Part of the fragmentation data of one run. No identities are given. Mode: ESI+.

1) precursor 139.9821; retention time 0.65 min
70.9425/1.3%,74.0971/58.6%,80.9457/13.6%,88.9530/1.2%,98.9560/4.3%,98.9619/1.5%,111.9688/2.3%,114.0893/6.2%,116.9663/100.0%,116.9727/25.8%,123.0242/1.0%,129.9789/2.4%,134.9771/1.9%,139.9820/48.7%

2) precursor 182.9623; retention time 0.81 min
105.0037/4.9%,113.9640/11.2%,116.9885/6.8%,119.0191/3.3%,131.9745/7.1%,134.9990/100.0%,142.0348/5.6%,144.9829/6.3%,153.0095/70.5%,155.9744/2.8%,160.0459/2.6%,162.9938/97.6%,172.9780/9.6%,176.0255/2.9%

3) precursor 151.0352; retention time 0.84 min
83.0149/8.0%,86.9933/5.4%,87.9939/13.2%,100.0248/15.3%,101.0256/50.7%,105.0036/12.5%,106.0044/31.9%,111.0098/5.9%,118.0352/6.9%,119.0360/24.2%,124.0148/8.9%,128.0194/19.3%,129.0205/100.0%,147.0310/27.2%

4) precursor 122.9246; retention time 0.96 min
82.0144/18.7%,86.9934/1.4%,94.9302/4.0%,100.0248/100.0%,105.0037/6.4%,118.0352/38.8%,122.9248/6.3%

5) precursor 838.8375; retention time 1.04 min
90.9771/88.2%,122.9246/1.3%,124.9226/1.3%,158.9640/72.9%,226.9514/100.0%,294.9385/6.6%,362.9260/33.8%,430.9135/28.0%,498.9013/2.5%

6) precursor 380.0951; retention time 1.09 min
84.0814/8.2%,110.0720/1.7%,117.9878/2.4%,177.0244/5.6%,191.9458/4.6%,192.9493/3.3%,192.9987/6.0%,199.1069/2.3%,208.9727/100.0%,209.9761/87.2%,244.0652/1.7%,248.0621/2.9%,321.0565/2.5%,380.0946/70.1%

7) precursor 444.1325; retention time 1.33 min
70.0658/2.8%,72.0815/3.0%,110.0717/3.5%,144.9930/10.8%,145.9966/2.9%,146.9886/10.4%,210.0796/14.0%,211.0826/2.3%,212.0741/6.1%,232.0614/93.3%,233.0645/100.0%,234.0567/83.5%,235.0603/75.1%,235.1182/25.9%

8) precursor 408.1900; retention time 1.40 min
70.0658/1.1%,97.0765/1.6%,98.0606/2.8%,110.0715/1.1%,126.0902/1.6%,139.0979/23.7%,163.0979/3.1%,181.1084/100.0%,199.1191/24.9%,210.0796/9.7%,282.0092/4.0%,324.0199/1.0%

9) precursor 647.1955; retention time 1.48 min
210.0796/100.0%,211.0820/2.9%,266.0371/7.5%,282.0093/1.2%,284.0475/4.9%,334.0888/3.9%,438.1256/8.3%,457.0989/28.3%,458.1016/2.1%

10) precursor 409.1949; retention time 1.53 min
123.0116/5.0%,139.0979/10.4%,140.1014/5.5%,181.1084/44.9%,182.1121/34.6%,199.1194/9.7%,200.1029/7.3%,200.1234/10.4%,210.0796/100.0%,211.0828/6.1%,265.9993/5.3%,282.0104/4.0%,284.0098/39.4%,326.0199/4.4%

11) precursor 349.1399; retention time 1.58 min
70.0658/3.8%,74.0970/10.8%,84.0814/3.2%,122.0602/2.1%,129.1026/2.6%,136.0618/2.5%,139.0504/3.9%,140.0684/100.0%,204.1233/2.5%,210.0796/17.2%,211.0828/13.4%,265.1181/2.0%,282.0092/4.3%,313.1414/2.0%

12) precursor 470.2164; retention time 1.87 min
84.0450/1.4%,84.0813/3.0%,86.0970/79.6%,88.0763/2.7%,102.0554/1.5%,123.0113/2.8%,130.0500/2.7%,132.1019/1.2%,148.0604/18.5%,210.0795/100.0%,232.0612/3.0%,260.1960/1.7%,261.1444/60.6%,261.2008/2.4%

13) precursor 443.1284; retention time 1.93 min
70.0659/8.6%,84.0813/3.9%,86.0970/3.1%,110.0718/2.5%,129.1022/2.5%,144.9928/7.4%,146.9885/2.9%,210.0799/6.0%,232.0615/100.0%,233.0647/13.8%,234.0565/70.6%,256.0490/3.2%,282.0090/2.4%,312.0758/6.5%

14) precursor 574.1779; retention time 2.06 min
86.0972/1.1%,144.9930/7.5%,145.9956/1.7%,185.0421/6.2%,186.0458/2.2%,201.0077/1.1%,203.0529/13.4%,204.0563/5.8%,232.0615/100.0%,233.0647/61.6%,261.0279/1.6%,365.1055/25.5%,366.1090/40.5%

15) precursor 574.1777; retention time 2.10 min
144.9930/10.4%,145.9959/1.8%,185.0418/6.1%,186.0455/2.7%,203.0527/12.3%,204.0560/5.0%,232.0614/100.0%,233.0645/60.7%,279.0388/1.2%,365.0593/1.3%,365.1055/27.4%,366.1089/38.1%

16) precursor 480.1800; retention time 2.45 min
126.0553/2.6%,136.0619/100.0%,137.0664/35.1%,138.0545/9.6%,139.0587/4.8%,168.0654/2.2%,204.0863/3.5%,205.0903/2.6%,212.0741/5.4%,213.0780/3.4%,268.1040/21.5%,269.1069/30.6%,270.1090/5.7%,271.1116/6.5%

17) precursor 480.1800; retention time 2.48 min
126.0549/3.2%,136.0619/100.0%,137.0663/36.7%,138.0547/9.9%,139.0584/6.2%,168.0655/2.2%,204.0868/2.5%,210.0789/2.0%,212.0742/7.0%,213.0787/4.0%,268.1040/19.7%,269.1070/30.4%,270.1081/8.0%,271.1111/6.2%

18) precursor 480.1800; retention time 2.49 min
126.0552/3.4%,136.0618/100.0%,137.0662/35.5%,138.0547/11.6%,139.0586/7.0%,168.0657/2.4%,204.0871/3.8%,205.0900/2.1%,212.0738/4.1%,213.0798/2.6%,268.1041/20.0%,269.1068/29.0%,270.1088/6.4%,271.1116/6.0%

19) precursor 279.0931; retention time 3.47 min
70.0658/26.6%,84.0814/0.6%,85.0289/0.9%,98.9846/10.0%,149.0235/1.0%,173.0516/2.8%,198.9094/8.0%,201.0464/2.9%,219.0570/53.6%,233.1231/0.6%,279.0932/100.0%

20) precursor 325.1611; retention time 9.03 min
81.0705/13.6%,91.0548/8.1%,95.0861/9.4%,107.0861/8.0%,121.1016/8.5%,128.0708/10.2%,130.0655/13.5%,151.0732/14.7%,185.0921/9.6%,194.0564/9.4%,205.1196/8.5%,223.1305/17.2%,289.1791/8.4%,325.1619/100.0%

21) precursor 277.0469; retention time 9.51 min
236.1622/100.0%,277.0473/23.2%

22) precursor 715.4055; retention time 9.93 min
227.0358/7.6%,229.0524/12.2%,229.0750/9.1%,243.0314/9.1%,245.0471/96.3%,267.0676/100.0%,275.0578/7.3%,279.0877/8.0%,285.0782/36.9%,349.1464/47.8%,367.1566/45.0%,369.1953/10.5%,385.1668/65.2%,386.1696/7.3%

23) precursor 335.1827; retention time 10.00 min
79.0548/9.7%,81.0705/16.8%,91.0548/14.8%,93.0704/13.1%,95.0860/13.2%,105.0704/16.2%,107.0860/9.6%,119.0859/14.9%,131.0858/9.7%,133.1015/11.5%,145.1012/8.9%,299.2011/15.6%,317.2110/15.3%,335.1830/100.0%

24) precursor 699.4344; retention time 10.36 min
229.0745/18.6%,241.1114/5.5%,247.0846/7.1%,255.0900/3.8%,258.0775/3.5%,259.1217/4.6%,269.1063/21.5%,287.1169/5.2%,333.1748/8.9%,351.1839/21.0%,369.1950/100.0%,387.2056/77.1%,410.2224/10.2%,699.4429/26.7%

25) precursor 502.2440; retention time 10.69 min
70.0659/35.2%,105.0703/10.6%,116.0709/100.0%,121.0651/2.6%

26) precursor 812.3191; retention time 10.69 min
86.0969/17.0%,105.0704/2.5%,124.9999/9.5%,184.0735/85.5%,221.8638/2.5%,249.7692/2.4%,336.1584/2.4%,409.1624/100.0%,410.1656/92.5%,425.1353/72.7%,426.1382/71.0%

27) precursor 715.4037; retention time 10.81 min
86.0971/6.4%,275.1239/3.7%,329.1715/16.2%,339.7372/3.0%,409.1632/19.0%,421.3982/3.2%,423.2817/3.5%,457.2507/3.8%,517.2767/5.6%,533.2722/100.0%,597.3029/3.0%,612.8313/3.2%,645.3512/5.6%,715.4052/60.8%

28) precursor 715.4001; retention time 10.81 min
86.0970/6.2%,87.9356/2.1%,105.9790/2.3%,127.9220/2.3%,145.1001/2.5%,184.2164/2.3%,227.8031/2.2%,329.1729/13.8%,409.1630/16.0%,420.4403/2.6%,533.2717/100.0%,610.8525/2.4%,645.3574/5.0%,715.4020/50.7%

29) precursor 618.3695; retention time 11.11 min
86.0975/1.4%,151.0734/2.3%,318.2134/2.0%,329.1745/2.0%,359.1835/17.7%,360.1866/25.5%,360.2287/2.5%,390.3229/1.6%,417.2257/8.2%,418.2286/18.6%,472.2763/5.1%,490.2878/1.9%,528.1118/1.6%,618.3705/100.0%

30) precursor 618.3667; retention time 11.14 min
81.0705/7.5%,86.0971/11.1%,91.9196/8.9%,93.0705/5.6%,97.0651/6.7%,146.1037/6.1%,163.1129/5.9%,255.1474/6.3%,359.1831/16.9%,360.1862/18.2%,413.2484/7.0%,417.2245/8.3%,418.2271/9.6%,618.3724/100.0%

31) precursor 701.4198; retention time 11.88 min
86.0974/4.4%,95.0501/2.8%,123.0422/3.0%,146.8418/3.4%,256.8311/3.7%,361.2315/16.7%,362.2372/4.7%,363.1908/4.6%,363.2375/3.8%,501.2852/11.1%,517.2775/28.1%,519.2853/7.3%,701.4235/100.0%

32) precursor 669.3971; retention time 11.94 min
112.8732/6.7%,135.0802/8.2%,145.1021/7.6%,217.2497/7.1%,307.8047/7.8%,324.1001/9.3%,355.1826/48.5%,361.2322/15.7%,373.2272/11.7%,487.2680/21.2%,488.2703/71.6%,489.2737/100.0%,503.2870/13.4%,601.3614/16.8%

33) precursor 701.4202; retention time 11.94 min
109.1019/2.7%,123.0421/3.2%,301.9958/2.5%,361.2328/7.5%,378.0869/2.3%,451.1364/2.7%,501.2822/28.4%,517.2782/19.9%,547.8468/2.5%,583.4186/3.4%,701.4233/100.0%

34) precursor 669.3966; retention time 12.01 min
70.0050/3.2%,86.0972/4.8%,93.0704/6.3%,95.0501/4.5%,109.8874/4.1%,137.0590/4.3%,241.0075/4.1%,334.0125/5.3%,487.2664/21.2%,488.2710/67.2%,489.2728/100.0%,515.2991/14.2%,564.4273/5.4%,601.3647/11.5%

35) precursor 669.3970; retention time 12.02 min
119.0860/5.3%,121.0654/4.5%,151.0754/8.0%,295.7850/4.7%,487.2677/21.1%,488.2698/59.9%,489.2731/100.0%,515.2971/23.1%,522.2074/5.4%,568.8939/5.3%,601.3629/9.2%,636.2305/5.6%

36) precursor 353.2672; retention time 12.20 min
71.0862/11.9%,79.0549/12.2%,81.0705/39.7%,93.0704/14.3%,95.0861/30.5%,99.0810/14.3%,107.0861/13.7%,109.1016/19.3%,119.0495/10.6%,121.1014/14.5%,123.1170/10.0%,138.0491/14.9%,267.1954/12.7%,353.2662/100.0%

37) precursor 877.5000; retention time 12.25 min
151.0736/7.6%,196.0577/13.3%,223.1305/6.5%,378.1906/10.7%,379.1923/12.4%,380.1960/9.2%,396.2003/8.0%,397.2013/14.1%,398.2060/12.0%,501.2827/8.1%,502.2850/20.7%,503.2879/31.8%,504.2931/19.0%,877.5001/100.0%

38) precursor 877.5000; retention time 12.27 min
151.0736/9.0%,152.0765/4.4%,196.0593/12.7%,378.1895/6.8%,379.1935/12.5%,380.1964/12.7%,396.2025/5.6%,397.2035/10.5%,398.2052/9.3%,501.2843/12.2%,502.2840/19.1%,503.2885/26.0%,504.2933/21.8%,877.5015/100.0%

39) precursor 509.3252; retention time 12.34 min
83.0498/78.2%,93.0704/76.4%,95.0859/73.0%,105.0703/63.3%,107.0859/100.0%,119.0858/74.6%,121.1014/67.7%,133.1013/65.5%,145.1013/60.6%,159.1168/55.9%,163.1118/56.5%,173.1323/62.0%,187.1118/64.6%,509.3309/87.2%

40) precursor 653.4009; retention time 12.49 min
95.0866/1.6%,99.0808/1.7%,107.0863/2.6%,136.1127/1.8%,333.2038/3.4%,339.1906/100.0%,345.2043/2.9%,403.7193/1.9%,455.2993/1.8%,471.2794/2.1%,523.2350/4.5%,537.2490/2.6%,605.5814/2.1%

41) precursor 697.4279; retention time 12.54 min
205.1207/1.6%,227.2005/8.7%,228.2051/5.2%,307.1538/2.5%,339.1896/1.7%,345.2392/1.9%,499.2687/1.9%,501.2892/2.6%,515.2982/19.2%,516.3017/65.0%,517.3046/100.0%,595.7057/1.8%,628.3942/2.1%,629.3921/13.6%

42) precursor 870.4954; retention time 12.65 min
77.8852/3.8%,81.0706/5.0%,173.8711/3.5%,177.8096/3.0%,177.8249/3.2%,196.0582/4.9%,214.0686/12.8%,378.1889/13.1%,379.1897/10.9%,409.2521/3.6%,515.2988/74.6%,516.3012/100.0%,643.2189/4.0%,680.4191/11.8%

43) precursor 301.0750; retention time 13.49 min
81.0704/12.5%,83.0861/6.0%,93.0701/5.7%,95.0860/11.6%,105.0704/8.2%,107.0862/9.2%,121.1016/7.3%,123.1171/8.2%,145.1008/6.9%,153.1025/7.7%,189.1124/5.7%,213.1630/5.8%,257.1666/6.1%,301.0752/100.0%

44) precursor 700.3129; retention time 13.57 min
89.0619/5.4%,133.0884/4.0%,177.1148/1.4%,503.3095/1.1%,517.3029/1.2%,518.3098/1.1%,561.4887/1.3%,660.2902/11.0%,661.2935/100.0%

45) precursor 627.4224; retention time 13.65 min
81.0704/86.9%,91.0545/49.4%,93.0704/76.4%,95.0861/100.0%,99.0807/71.0%,105.0702/68.9%,107.0859/87.9%,109.0649/52.5%,109.1015/79.6%,119.0858/66.7%,121.1011/83.7%,137.0965/48.7%,515.3693/91.4%,611.4530/50.1%

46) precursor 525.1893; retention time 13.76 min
95.0859/1.2%,105.0700/0.8%,123.0413/2.2%,181.0830/1.0%,193.0834/0.7%,205.0041/0.9%,220.0284/1.8%,235.9689/1.0%,236.9762/55.6%,250.9917/5.0%,251.9997/10.4%,253.0072/4.4%,497.0830/0.7%,525.1884/100.0%

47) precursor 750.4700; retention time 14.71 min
147.9465/4.9%,149.9106/5.1%,209.0005/4.5%,236.1494/22.2%,370.0650/5.0%,688.4438/8.7%,706.4549/17.1%,750.4647/100.0%

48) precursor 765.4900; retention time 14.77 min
70.0196/2.5%,75.0786/2.6%,144.1026/6.4%,181.2338/2.6%,221.1061/2.7%,236.1489/50.8%,237.1526/15.6%,410.1563/4.1%,483.3853/5.9%,500.3937/5.1%,501.3991/9.7%,765.4910/100.0%

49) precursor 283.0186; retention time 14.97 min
83.0863/4.2%,88.9980/21.4%,91.9246/4.2%,95.0864/4.3%,97.0654/4.7%,109.0656/8.0%,116.9929/10.1%,123.0424/8.0%,132.9873/27.4%,160.9822/56.2%,167.0079/100.0%,209.0783/25.3%,238.1064/12.3%,283.0187/53.4%

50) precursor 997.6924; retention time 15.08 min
79.0549/7.8%,81.0705/16.1%,91.0547/7.0%,93.0704/16.5%,95.0863/11.4%,109.1015/9.0%,333.2033/10.9%,335.2195/15.8%,455.7819/6.3%,685.4615/14.6%,687.4853/6.8%,701.4561/9.5%,909.5878/8.4%,997.6951/100.0%

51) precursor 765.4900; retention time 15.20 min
95.0862/4.6%,111.8397/4.6%,144.1016/10.4%,209.0216/5.7%,236.1494/100.0%,237.1532/18.2%,482.3810/6.2%,483.3874/11.7%,500.3939/11.3%,501.3975/15.6%,537.8062/6.8%,733.4709/43.9%,765.4918/27.1%

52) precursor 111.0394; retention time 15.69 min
78.9994/2.7%,79.0185/4.0%,83.0497/5.5%,87.0047/3.4%,88.0048/100.0%,97.0100/46.9%,100.0112/1.7%,106.0151/1.6%

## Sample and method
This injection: run type: blank
Title: Streptomyces clavuligerus Lab
Keywords: Specialized metabolites
